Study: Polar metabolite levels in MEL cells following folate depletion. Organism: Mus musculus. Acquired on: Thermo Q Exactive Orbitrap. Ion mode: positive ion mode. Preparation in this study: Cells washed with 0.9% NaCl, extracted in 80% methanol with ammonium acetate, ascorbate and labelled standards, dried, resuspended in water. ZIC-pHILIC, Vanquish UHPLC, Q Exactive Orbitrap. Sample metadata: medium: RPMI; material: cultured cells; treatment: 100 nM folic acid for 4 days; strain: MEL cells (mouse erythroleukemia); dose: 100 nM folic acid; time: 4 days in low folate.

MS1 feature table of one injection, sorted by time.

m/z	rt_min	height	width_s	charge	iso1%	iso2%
168.138	2.06	2.3e5	13	-	-	-
263.112	2.06	2.3e5	7	-	-	-
317.279	2.06	2.3e5	7	-	-	-
279.170	2.06	2.2e5	10	-	-	-
254.160	2.06	2.0e5	9	-	-	-
460.311	2.06	1.6e5	6	-	-	-
185.165	2.06	1.6e5	10	-	-	-
358.233	2.06	1.6e5	17	-	-	-
338.217	2.06	1.5e5	6	-	-	-
230.248	2.06	1.5e5	7	-	-	-
304.248	2.06	1.3e5	9	-	-	-
304.211	2.06	1.2e5	4	-	-	-
322.185	2.06	9.9e4	7	-	-	-
538.350	2.06	9.4e4	16	-	-	-
495.379	2.06	2.5e5	10	-	-	-
146.118	2.08	6.9e5	9	-	-	-
512.334	2.08	5.2e5	13	1	26	-
450.321	2.08	4.9e5	12	1	39	-
432.310	2.08	4.3e5	9	1	26	-
350.210	2.08	2.3e5	6	-	-	-
409.183	2.08	2.0e5	17	-	-	-
748.524	2.08	1.7e5	26	-	-	-
268.175	2.08	1.7e5	9	-	-	-
217.191	2.08	1.6e5	215	-	-	-
246.170	2.08	1.6e5	6	-	-	-
258.116	2.08	1.5e5	12	-	-	-
416.285	2.08	1.2e5	7	-	-	-
266.172	2.08	1.1e5	3	-	-	-
348.238	2.08	9.7e4	7	-	-	-
278.159	2.08	9.4e4	3	-	-	-
282.227	2.08	8.9e4	4	-	-	-
288.112	2.08	8.5e4	6	-	-	-
285.180	2.09	4.6e5	10	-	-	-
414.300	2.09	1.9e5	9	1	16	-
273.253	2.11	6.7e5	256	-	-	-
238.201	2.11	6.5e5	7	-	-	-
258.133	2.11	5.9e5	6	-	-	-
237.196	2.11	3.7e5	39	-	-	-
282.279	2.11	3.7e5	13	-	-	-
266.222	2.11	3.3e5	10	-	-	-
210.170	2.11	2.8e5	6	-	-	-
302.305	2.11	2.5e5	19	-	-	-
190.090	2.11	2.2e5	7	-	-	-
282.191	2.11	2.0e5	6	-	-	-
294.191	2.11	1.9e5	10	-	-	-
296.170	2.11	1.4e5	6	-	-	-
203.139	2.11	1.4e5	7	-	-	-
305.152	2.11	1.4e5	4	-	-	-
709.514	2.11	1.3e5	13	-	-	-
314.196	2.11	1.2e5	6	-	-	-
331.339	2.11	1.1e5	6	-	-	-
467.348	2.11	1.0e5	10	-	-	-
441.280	2.11	1.0e5	10	-	-	-
512.415	2.11	8.8e4	10	-	-	-
326.378	2.11	8.7e4	13	-	-	-
327.201	2.11	1.9e5	6	-	-	-
494.266	2.11	1.2e5	12	-	-	-
372.259	2.13	2.2e5	6	-	-	-
179.091	2.13	2.2e5	6	-	-	-
260.131	2.13	1.8e5	6	-	-	-
274.274	2.13	1.4e5	16	-	-	-
310.186	2.13	1.2e5	12	-	-	-
627.534	2.13	1.2e5	12	-	-	-
350.181	2.13	9.4e4	7	-	-	-
273.261	2.13	9.2e4	9	-	-	-
290.269	2.13	9.0e4	4	-	-	-
453.343	2.13	8.4e4	7	-	-	-
276.217	2.13	7.8e4	6	-	-	-
305.171	2.13	7.4e4	4	-	-	-
212.164	2.15	5.8e5	9	-	-	-
245.186	2.15	5.5e5	9	-	-	-
164.074	2.15	5.5e5	7	-	-	-
275.232	2.15	5.4e5	7	-	-	-
316.284	2.15	4.8e5	15	1	23	-
230.175	2.15	4.5e5	7	-	-	-
210.134	2.15	2.5e5	6	-	-	-
315.264	2.15	2.4e5	9	-	-	-
526.258	2.15	2.4e5	8	1	21	-
478.301	2.15	1.7e5	6	-	-	-
838.556	2.15	1.6e5	10	-	-	-
116.053	2.15	1.6e5	6	-	-	-
153.139	2.15	1.6e5	10	-	-	-
793.555	2.15	1.5e5	17	-	-	-
462.290	2.15	1.5e5	6	-	-	-
156.138	2.15	1.5e5	12	-	-	-
269.222	2.15	1.4e5	7	-	-	-
321.147	2.15	1.2e5	7	-	-	-
282.217	2.15	1.1e5	4	-	-	-
313.175	2.15	1.1e5	12	-	-	-
265.097	2.15	9.3e4	4	-	-	-
470.383	2.15	8.8e4	6	-	-	-
407.311	2.15	8.1e4	4	-	-	-
254.175	2.15	7.9e4	7	-	-	-
316.175	2.15	7.9e4	4	-	-	-
360.362	2.16	7.2e5	51	1	32	-
254.248	2.16	1.4e5	10	-	-	-
534.312	2.16	8.7e4	6	-	-	-
283.175	2.18	7.8e5	6	-	-	-
380.255	2.18	5.3e5	7	1	31	-
272.258	2.18	5.2e5	17	-	-	-
